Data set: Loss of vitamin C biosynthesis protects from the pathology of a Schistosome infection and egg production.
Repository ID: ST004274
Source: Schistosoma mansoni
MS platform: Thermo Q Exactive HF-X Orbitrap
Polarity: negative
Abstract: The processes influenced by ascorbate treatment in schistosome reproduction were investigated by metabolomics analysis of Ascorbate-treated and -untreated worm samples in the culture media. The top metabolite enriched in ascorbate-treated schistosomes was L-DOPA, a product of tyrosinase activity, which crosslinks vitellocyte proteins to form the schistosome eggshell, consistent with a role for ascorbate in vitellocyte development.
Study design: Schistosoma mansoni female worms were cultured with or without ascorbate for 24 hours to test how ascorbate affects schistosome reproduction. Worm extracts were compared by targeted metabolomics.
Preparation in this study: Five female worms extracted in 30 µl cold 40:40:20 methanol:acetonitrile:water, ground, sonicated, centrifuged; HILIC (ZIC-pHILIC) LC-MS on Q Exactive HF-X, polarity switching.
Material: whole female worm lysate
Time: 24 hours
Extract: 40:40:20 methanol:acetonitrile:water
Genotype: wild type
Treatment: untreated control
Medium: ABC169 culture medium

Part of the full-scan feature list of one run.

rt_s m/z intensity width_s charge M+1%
353 94.981 1.7e7 10 - -
353 295.050 6.9e6 17 1 8
354 89.024 5.2e7 3 - -
354 150.890 4.5e6 6 - -
355 135.030 1.0e7 10 1 3
356 128.035 2.3e7 9 - -
356 96.970 1.1e7 14 - -
357 114.056 4.0e7 8 1 6
357 151.026 6.6e6 11 1 7
357 92.928 6.0e6 9 - -
359 94.925 3.6e6 16 - -
360 89.024 4.6e7 6 - -
362 89.024 3.9e7 6 - -
362 96.970 1.0e7 10 1 1
363 114.056 9.0e7 5 - -
363 128.035 1.8e7 5 - -
363 307.112 1.5e7 11 1 15
363 229.135 4.1e6 11 1 13
364 89.024 3.6e7 7 - -
364 384.971 5.3e6 43 1 7
364 168.989 4.5e6 34 - -
365 94.981 6.8e6 6 - -
367 114.056 1.3e8 12 - -
367 116.072 3.5e7 24 - -
368 165.019 1.1e7 28 - -
368 135.971 3.9e6 60 - -
369 89.024 3.3e7 5 - -
370 89.024 3.0e7 5 - -
373 114.056 3.0e8 12 - -
376 116.072 4.9e7 9 1 4
376 89.024 3.0e7 10 - -
377 114.056 3.1e8 9 1 5
379 237.091 7.1e7 9 - -
380 114.056 3.0e8 7 - -
381 141.017 6.6e6 8 - -
382 89.024 2.5e7 3 - -
384 215.033 1.2e7 8 - -
384 180.067 4.6e6 18 - -
385 128.035 2.2e7 15 - -
386 237.091 1.0e8 10 1 8
386 89.024 2.3e7 6 - -
386 497.172 7.8e6 14 1 16
387 128.035 2.0e7 5 - -
387 217.030 6.1e6 8 - -
389 89.025 2.2e7 5 - -
393 215.033 2.1e7 9 1 6
393 89.024 2.1e7 5 - -
393 141.017 1.8e7 12 - -
393 119.035 1.4e7 42 - -
394 114.056 4.8e7 13 - -
395 89.024 2.0e7 3 - -
396 170.833 3.2e7 13 1 5
396 215.033 2.5e7 9 1 5
396 141.017 2.3e7 30 1 3
396 168.836 2.1e7 13 - -
396 119.035 1.3e7 5 - -
396 156.991 5.5e6 19 1 4
396 174.829 5.2e6 6 - -
396 217.003 5.1e6 16 1 5
396 201.026 4.1e6 18 1 5
398 89.024 2.0e7 9 - -
400 174.829 3.7e6 22 - -
402 180.067 2.4e7 11 1 9
406 189.040 9.7e7 7 1 7
409 89.024 1.7e7 7 - -
409 128.035 5.0e6 28 - -
413 217.048 1.2e7 11 1 6
413 181.072 4.9e6 13 1 7
414 89.025 1.5e7 6 - -
417 89.024 1.5e7 11 - -
419 215.033 6.8e7 6 1 6
421 89.025 1.5e7 5 - -
423 114.056 1.7e7 9 - -
426 113.024 3.4e6 11 - -
427 215.033 1.0e8 11 - -
427 217.030 3.5e7 33 1 6
427 367.105 1.7e7 27 1 13
427 366.109 4.0e6 27 1 12
428 88.040 9.3e6 3 - -
429 119.035 1.2e7 5 - -
430 88.040 2.3e7 3 - -
431 119.035 1.5e7 10 - -
431 155.002 1.3e7 44 - -
434 94.981 2.3e7 5 - -
434 237.091 1.1e7 5 - -
434 189.040 3.4e6 5 - -
436 215.033 9.0e7 6 - -
437 88.040 1.5e8 6 - -
437 135.030 6.6e6 8 1 4
438 89.025 1.2e7 5 - -
439 216.036 6.4e6 29 1 20
440 89.024 1.4e7 17 - -
440 245.114 3.3e6 15 1 13
442 88.040 2.2e8 7 - -
442 242.080 4.1e7 12 1 7
442 316.117 2.4e7 11 1 10
443 118.051 2.7e7 11 1 4
443 179.056 1.1e7 28 1 7
443 292.072 7.3e6 12 1 8
443 113.024 4.9e6 6 - -
443 239.077 4.5e6 28 1 10
444 345.143 3.5e6 10 1 13
445 88.040 3.2e8 11 1 3
445 215.033 1.0e8 10 - -
445 89.044 9.1e6 9 1 13
445 268.104 3.7e6 10 - -
447 88.040 2.9e8 6 1 3
447 89.024 1.2e7 5 - -
450 114.056 1.1e7 7 - -
451 89.044 5.6e6 6 - -
454 145.062 1.4e8 9 - -
455 96.970 6.0e6 12 - -
459 165.019 2.0e8 23 1 9
459 121.029 5.0e7 23 1 1
459 245.114 4.4e6 8 1 10
460 145.062 1.5e8 9 1 5
460 127.051 7.0e6 11 1 4
464 155.002 1.3e7 53 - -
464 124.007 3.7e6 11 - -
465 166.029 5.3e7 11 1 3
465 141.017 5.7e6 16 - -
467 214.049 6.0e6 11 - -
468 88.040 3.6e7 7 - -
468 146.046 2.4e7 6 - -
469 131.046 1.0e7 7 1 4
469 540.053 1.0e7 10 1 15
470 274.105 8.3e6 10 1 10
470 74.025 4.4e6 7 1 2
470 662.102 3.6e6 10 1 25
471 88.041 2.7e7 5 - -
471 131.046 8.7e6 7 1 5
471 89.025 8.2e6 8 - -
472 231.099 3.5e6 9 1 9
473 88.040 2.6e7 23 - -
473 214.049 1.5e7 7 - -
473 74.025 6.7e6 6 - -
473 94.981 3.9e6 8 - -
476 146.046 6.9e7 13 1 4
476 104.035 1.4e7 7 - -
476 128.035 9.9e6 5 - -
476 74.025 6.2e6 3 - -
476 102.056 4.6e6 14 1 4
478 214.049 2.9e7 7 1 5
478 104.035 1.8e7 3 1 3
478 89.024 9.1e6 8 - -
479 104.035 1.9e7 3 1 2
479 74.025 4.9e6 6 - -
479 94.981 4.1e6 11 - -
481 132.030 8.2e6 7 - -
482 104.035 1.5e7 5 - -
484 132.030 1.3e7 5 - -
486 274.105 1.2e7 9 1 10
486 114.056 6.5e6 8 - -
487 346.056 3.6e7 10 1 12
487 132.030 1.4e7 8 - -
488 89.024 8.3e6 10 - -
490 128.036 7.9e6 6 1 7
490 401.130 7.7e6 11 1 16
490 341.109 6.3e6 11 1 13
490 102.056 5.1e6 5 - -
492 306.077 6.2e7 11 1 10
493 132.030 1.1e7 6 - -
493 488.162 3.5e6 8 1 16
494 146.046 9.1e7 8 1 0
494 102.056 7.0e6 6 1 4
494 147.049 4.8e6 8 1 12
495 88.040 1.5e7 8 - -
495 128.035 1.1e7 7 1 5
495 114.056 5.8e6 10 - -
496 132.030 1.5e7 6 - -
498 88.040 1.4e7 6 - -
500 243.062 6.4e6 13 1 9
502 132.030 3.7e7 9 1 4
502 119.035 1.1e7 5 - -
503 132.030 4.1e7 8 1 4
506 237.091 2.8e7 5 - -
506 146.046 1.7e7 5 - -
506 114.056 1.0e7 10 - -
506 145.062 9.6e6 5 - -
506 128.035 8.4e6 45 - -
506 121.029 8.2e6 6 - -
506 346.056 7.5e6 5 1 10
506 132.868 4.7e6 5 - -
506 135.971 3.5e6 18 - -
506 214.049 3.5e6 5 - -
508 132.030 2.1e7 6 - -
508 89.024 7.9e6 31 - -
509 257.078 4.3e6 8 1 9
510 88.040 2.3e7 26 - -
510 132.030 1.8e7 6 - -
510 155.002 7.5e6 148 - -
510 166.023 4.0e6 5 - -
512 239.077 7.6e7 5 - -
512 217.083 5.2e6 7 1 8
512 78.959 4.5e6 9 - -
513 110.985 5.6e6 7 - -
514 141.017 8.3e6 25 - -
514 132.030 5.7e6 5 - -
514 110.985 5.0e6 5 - -
516 283.030 4.4e6 14 1 5
517 215.033 3.9e7 11 1 6
518 179.056 2.2e8 10 1 0
518 239.077 1.4e8 8 1 9
518 121.030 3.4e7 5 1 0
518 367.106 2.4e7 11 1 13
518 161.046 1.6e7 10 1 5
518 180.059 1.3e7 10 1 2
518 243.062 6.5e6 9 1 10
518 87.009 6.2e6 6 1 2
518 366.109 6.0e6 10 1 14
519 87.009 6.0e6 11 1 2
520 165.019 1.6e8 22 1 8
520 121.029 3.8e7 13 1 0
521 141.017 6.0e6 14 - -
522 233.078 5.4e6 9 1 7
525 119.035 1.3e7 21 - -
527 96.970 8.8e6 5 - -
528 88.040 9.3e6 7 - -
528 117.019 5.5e6 16 - -
529 96.970 1.1e7 7 - -
532 121.030 2.1e7 5 - -
532 333.059 1.3e7 11 1 10
532 88.041 8.6e6 5 - -
535 323.029 3.9e6 9 1 11
536 96.970 2.4e7 14 - -
536 78.959 8.5e6 7 - -
537 114.056 3.9e6 18 - -
541 88.040 7.5e6 8 - -
542 96.970 2.7e7 9 - -
542 78.959 1.1e7 6 - -
542 229.012 3.9e6 15 - -
543 606.074 1.8e7 14 1 19
544 78.959 1.8e7 5 - -
546 96.970 5.4e7 13 - -
546 78.959 2.1e7 7 - -
546 121.030 1.1e7 5 - -
546 117.019 1.0e7 8 1 4
546 194.947 6.2e6 9 - -
546 259.022 3.9e6 13 - -
548 229.012 6.6e6 8 1 5
549 78.959 1.9e7 8 - -
550 426.022 4.4e7 11 1 10
550 89.024 5.9e6 19 - -
551 133.014 1.0e7 3 - -
551 259.022 5.5e6 8 1 7
552 119.035 1.2e7 21 - -
553 133.014 2.1e7 5 - -
556 89.024 6.1e6 10 - -
558 141.017 4.4e6 9 - -
559 133.014 3.4e7 7 - -
559 88.040 6.0e6 10 - -
560 119.035 1.0e7 6 - -
561 121.030 1.2e7 5 - -
563 145.014 5.9e6 8 1 5
566 121.030 1.3e7 5 - -
566 119.035 1.2e7 7 - -
566 166.023 4.5e6 16 - -
568 94.981 3.6e6 7 - -
569 115.004 5.1e6 15 1 4
573 133.014 7.7e7 6 1 4
573 89.024 6.6e6 13 - -
574 255.233 1.9e7 308 - -
574 236.988 3.8e6 21 1 4
576 119.035 1.2e7 10 - -
576 89.025 5.2e6 5 - -
577 88.040 5.4e6 9 - -
577 96.970 5.2e6 5 - -
580 133.014 1.1e7 5 - -
580 259.022 7.4e6 12 1 7
580 94.981 6.6e6 11 - -
580 199.969 5.0e6 7 1 3
580 166.023 4.4e6 12 - -
580 362.051 3.7e6 13 1 9
582 119.035 1.1e7 5 - -
584 96.970 5.4e6 24 - -
587 121.029 1.1e7 23 - -
589 121.030 1.1e7 5 - -
597 587.979 4.4e6 13 1 23
598 505.988 3.2e7 13 1 11
598 263.475 6.1e6 13 2 17
598 426.022 4.7e6 14 1 12
598 293.486 4.0e6 14 2 24
602 88.040 4.4e6 13 - -
603 119.035 1.1e7 6 - -
604 402.995 3.4e6 15 1 11
607 121.030 9.4e6 5 - -
612 89.024 5.0e6 30 - -
613 119.035 1.0e7 5 - -
614 88.988 4.7e6 8 - -
618 121.030 6.5e6 5 - -
618 96.960 4.9e6 3 - -
620 288.950 4.0e6 8 1 2
621 88.988 1.3e7 9 1 1
621 184.986 5.5e6 13 1 3
622 96.960 6.3e7 3 - -
623 96.960 7.6e7 6 - -
625 96.960 1.0e8 6 - -
625 194.927 4.9e7 6 1 0
626 141.017 3.7e6 5 - -
628 96.960 1.5e8 5 1 0
628 119.035 1.2e7 22 - -
628 216.909 3.6e6 9 - -
630 96.960 1.4e8 9 1 0
633 89.024 4.8e6 10 - -
633 88.040 3.4e6 15 - -
634 138.971 3.9e6 7 1 2
635 119.035 1.1e7 3 - -
635 121.030 8.4e6 8 - -
637 94.981 3.6e6 21 - -
638 89.025 4.0e6 7 - -
642 191.020 3.5e6 5 - -
646 442.017 5.1e6 13 1 10
646 89.024 4.7e6 6 - -
649 192.023 4.0e6 5 - -
649 111.009 3.7e6 6 - -
650 119.035 1.2e7 21 - -
651 121.030 6.6e6 5 - -
651 89.024 4.3e6 10 - -
656 111.009 6.7e6 10 - -
656 294.993 5.9e6 20 1 5
660 191.020 1.4e8 17 1 0
660 111.009 9.5e6 10 1 4
660 192.023 9.4e6 16 1 2
666 121.030 7.8e6 7 - -
667 111.009 5.3e6 5 - -
671 89.024 4.3e6 12 - -
673 173.009 4.1e6 14 1 6
675 338.989 5.4e6 14 1 7
678 119.035 1.1e7 7 - -
678 121.030 7.6e6 5 - -
682 119.035 1.2e7 10 - -
688 119.035 1.3e7 5 - -
690 119.035 1.2e7 3 - -
690 89.024 4.2e6 13 - -
694 121.030 7.4e6 5 - -
694 521.983 3.9e6 12 1 12
696 119.035 1.2e7 14 - -
699 94.981 4.7e6 7 - -
699 89.024 4.0e6 10 - -
701 166.023 3.4e6 8 - -
703 194.906 1.9e7 20 - -
703 116.928 7.5e6 22 - -
705 121.030 7.4e6 5 - -
706 116.929 7.6e6 3 - -
709 119.035 1.2e7 8 - -
709 116.928 7.8e6 6 - -
711 89.024 4.0e6 10 - -
713 166.023 3.7e6 9 - -
719 89.024 4.1e6 5 - -
720 119.035 1.2e7 18 - -
723 89.024 3.7e6 6 - -
724 121.030 6.9e6 5 - -
726 194.906 2.0e7 5 - -
728 89.024 4.2e6 10 - -
729 145.098 1.7e7 10 1 5
729 116.928 1.5e7 8 - -
731 134.895 6.4e6 5 - -
731 195.906 4.2e6 9 - -
733 116.928 1.5e7 10 1 0
733 145.098 1.5e7 5 1 0
733 134.895 4.7e6 7 - -
734 194.906 2.7e7 7 1 1
736 194.906 2.8e7 9 1 1
736 272.883 3.7e6 25 - -
736 89.024 3.3e6 5 - -
737 119.035 1.2e7 16 - -
739 121.030 7.7e6 5 - -
740 134.895 4.5e6 10 - -
741 116.929 1.3e7 9 - -
743 194.906 1.9e7 5 - -
744 89.024 4.1e6 15 - -
753 119.035 1.3e7 14 - -
755 173.104 1.3e7 21 1 6
755 89.024 3.9e6 11 - -
757 119.035 1.2e7 6 - -
757 194.906 1.2e7 11 - -
757 155.002 6.8e6 166 - -
758 121.029 9.4e6 25 1 1
758 179.014 3.5e6 42 - -
765 121.030 7.2e6 5 - -
767 121.029 9.4e6 8 - -
767 141.017 5.9e6 55 - -
771 116.928 4.2e6 47 - -
773 141.017 5.9e6 6 - -
775 89.024 3.8e6 13 1 3
781 121.030 7.0e6 5 1 1
782 194.906 7.3e6 18 - -
783 283.264 1.1e7 164 - -
783 89.024 3.9e6 3 - -
785 119.035 1.2e7 27 - -
787 89.024 3.5e6 12 - -
788 121.029 9.1e6 27 - -
790 121.030 8.4e6 5 - -
795 119.035 1.1e7 7 - -
795 89.024 3.7e6 12 - -
797 179.014 4.3e6 5 - -
800 121.029 9.2e6 12 - -
803 194.906 6.2e6 6 - -
808 119.035 1.2e7 10 - -
808 89.024 4.1e6 12 - -
